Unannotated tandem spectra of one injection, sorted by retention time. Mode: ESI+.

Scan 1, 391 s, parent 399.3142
85.0256 : 10
85.1009 : 6
113.1356 : 7
115.9339 : 7
165.0142 : 6
192.9418 : 10
211.0954 : 9
214.1383 : 9
247.9613 : 7
264.0308 : 6
299.1702 : 6
304.0413 : 9
307.1072 : 7
310.9170 : 7
311.1020 : 11
320.8806 : 11
320.9384 : 7
333.2515 : 7
337.1062 : 8
355.2257 : 6
355.3271 : 7
361.0176 : 6
364.3925 : 6
377.1099 : 6
378.1356 : 14
379.9892 : 11
383.2785 : 8
385.2746 : 11
393.9569 : 6
395.9759 : 11
397.2739 : 18
399.3097 : 100

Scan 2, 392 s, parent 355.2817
75.0271 : 17
77.0042 : 10
100.1150 : 13
105.0356 : 6
117.0712 : 8
129.1291 : 6
131.0869 : 6
152.9311 : 6
154.9438 : 9
162.9977 : 7
165.1311 : 10
184.0714 : 7
192.1427 : 11
199.1246 : 7
222.1459 : 9
268.9565 : 6
272.0233 : 10
289.9239 : 5
291.0608 : 7
303.8966 : 6
310.9750 : 10
313.2937 : 6
319.1351 : 7
327.9216 : 5
331.3045 : 5
332.2579 : 6
333.9734 : 5
339.2099 : 6
353.2873 : 7
355.2822 : 100

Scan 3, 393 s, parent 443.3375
85.0262 : 6
128.9540 : 5
135.1175 : 5
155.0107 : 4
161.0443 : 6
170.0740 : 7
205.0024 : 4
220.9086 : 9
221.1346 : 6
227.1841 : 7
232.9828 : 11
264.2769 : 5
293.1425 : 7
293.2101 : 5
295.1301 : 5
323.2821 : 5
331.1799 : 6
340.2245 : 4
360.8076 : 4
381.9818 : 6
399.0520 : 6
400.3056 : 4
406.3108 : 5
424.3677 : 6
441.2152 : 5
443.3349 : 100

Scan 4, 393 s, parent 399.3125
85.0307 : 7
88.0415 : 11
105.0493 : 5
109.1012 : 5
115.9613 : 15
142.9465 : 7
154.9303 : 6
163.0154 : 6
169.0148 : 7
191.9995 : 6
219.0222 : 7
231.0963 : 6
235.0614 : 5
263.0175 : 5
264.2697 : 5
280.8841 : 5
297.3038 : 4
299.1610 : 7
303.8788 : 7
310.9728 : 6
320.3444 : 4
335.9893 : 8
337.1599 : 6
337.2162 : 8
339.2263 : 10
359.7544 : 7
360.9790 : 7
380.2126 : 9
388.2163 : 8
399.3104 : 100

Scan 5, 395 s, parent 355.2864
75.0283 : 4
76.9674 : 5
90.9772 : 4
95.0182 : 5
97.1030 : 3
100.9554 : 5
105.0437 : 3
184.0826 : 6
215.1431 : 3
220.9152 : 4
225.1013 : 3
242.1591 : 4
243.1494 : 5
250.8887 : 3
252.7976 : 4
261.9618 : 4
263.2306 : 3
264.2558 : 3
279.2055 : 4
282.2904 : 5
288.8421 : 3
295.8822 : 3
303.2405 : 4
303.8833 : 3
308.0200 : 3
313.2932 : 3
323.8715 : 5
326.9824 : 5
329.2099 : 5
331.3124 : 7
335.9732 : 3
336.0823 : 4
338.3265 : 11
339.1840 : 4
349.2573 : 5
355.2820 : 100

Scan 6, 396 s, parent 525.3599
85.0998 : 4
88.0424 : 4
95.0863 : 4
104.1054 : 8
125.0024 : 5
125.0874 : 4
132.9866 : 7
154.9949 : 4
173.0266 : 9
184.0764 : 12
214.9973 : 6
216.9761 : 6
259.9984 : 4
339.2870 : 10
341.3089 : 35
343.3028 : 4
358.8241 : 4
389.7828 : 6
417.1535 : 4
420.1841 : 4
421.2773 : 10
435.0701 : 7
438.8823 : 4
461.2000 : 7
461.8934 : 6
464.9818 : 6
483.0109 : 4
483.2597 : 7
484.3407 : 4
508.3013 : 12
509.4106 : 5
514.4550 : 4
522.3555 : 10
523.1846 : 5
523.3578 : 8
525.3530 : 100

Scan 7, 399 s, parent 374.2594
95.0876 : 4
97.0653 : 4
98.9747 : 4
109.0927 : 4
112.0303 : 9
115.0379 : 4
121.0339 : 4
123.1207 : 4
131.0027 : 11
137.1302 : 4
150.9386 : 4
151.1153 : 5
161.0488 : 3
167.0242 : 11
172.0321 : 4
183.1143 : 4
195.0696 : 5
223.0531 : 4
243.1188 : 5
243.1456 : 7
244.1479 : 5
245.2311 : 4
263.2372 : 8
267.1325 : 4
273.1917 : 3
295.9903 : 4
297.9883 : 5
315.2169 : 6
318.1625 : 5
319.1966 : 10
334.1737 : 4
337.2106 : 19
337.2756 : 5
355.2180 : 6
372.3676 : 4
374.2602 : 100

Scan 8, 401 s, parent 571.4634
88.9806 : 24
89.0624 : 42
133.0839 : 19
136.9333 : 16
164.0625 : 16
173.0241 : 18
175.0665 : 19
177.1122 : 23
228.1084 : 20
233.0373 : 17
239.1617 : 26
243.0278 : 15
257.8890 : 22
292.1107 : 16
300.0296 : 23
313.2821 : 42
366.1245 : 17
367.0291 : 19
367.2616 : 16
371.2296 : 100
372.2226 : 17
377.2528 : 16
435.8392 : 19
450.0303 : 19
465.2316 : 20
467.8112 : 23
483.2509 : 26
497.2638 : 18
509.1527 : 18
509.9359 : 21
520.0484 : 24
526.4884 : 16
526.9734 : 16
553.4297 : 53
569.3386 : 41
569.4330 : 31

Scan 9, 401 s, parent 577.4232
125.0111 : 2
381.9909 : 2
575.4169 : 100
577.4225 : 12

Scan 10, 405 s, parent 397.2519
137.1347 : 39
170.0194 : 41
174.9877 : 35
175.0188 : 46
179.1808 : 35
184.0783 : 46
195.1186 : 72
200.1569 : 63
215.0552 : 41
217.1072 : 48
239.1751 : 72
244.9723 : 41
295.1523 : 57
295.6743 : 46
302.9839 : 50
305.1565 : 39
309.7182 : 59
311.9196 : 100
339.2204 : 54
341.1972 : 57
351.3379 : 46
356.2626 : 37
366.3694 : 61
369.9366 : 54
375.1712 : 41
395.1510 : 43

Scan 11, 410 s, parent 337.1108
149.0921 : 5
159.0173 : 6
163.1483 : 6
215.9187 : 4
244.1791 : 5
252.9843 : 4
259.1476 : 4
294.0070 : 4
335.2455 : 5
335.2899 : 4
337.1078 : 100

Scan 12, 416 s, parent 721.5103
184.0736 : 4
195.0100 : 5
245.8601 : 5
263.2238 : 4
264.2684 : 4
308.3016 : 4
309.3037 : 3
312.2531 : 4
317.1341 : 4
378.9297 : 6
383.9111 : 3
411.0102 : 4
416.1467 : 4
426.3059 : 4
475.7593 : 4
505.3095 : 4
525.2908 : 6
532.9592 : 4
536.4788 : 6
537.1021 : 4
544.1980 : 3
564.8646 : 4
573.2275 : 4
577.5211 : 3
582.2855 : 4
586.2446 : 5
610.9829 : 5
636.5850 : 5
637.3010 : 4
666.4863 : 4
681.2507 : 4
697.0408 : 3
718.4666 : 4
719.3519 : 4
721.5089 : 100

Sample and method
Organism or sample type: Homo sapiens
Instrument: impact
Preparation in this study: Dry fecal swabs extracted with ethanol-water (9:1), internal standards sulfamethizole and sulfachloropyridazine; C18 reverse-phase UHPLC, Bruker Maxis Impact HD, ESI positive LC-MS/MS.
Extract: ethanol-water (9:1)
Clinical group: healthy
Time: day 6
Material: feces
Method: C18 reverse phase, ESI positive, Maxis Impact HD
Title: Malawi Legume Study
Tags: Stool, metabolomics
MassIVE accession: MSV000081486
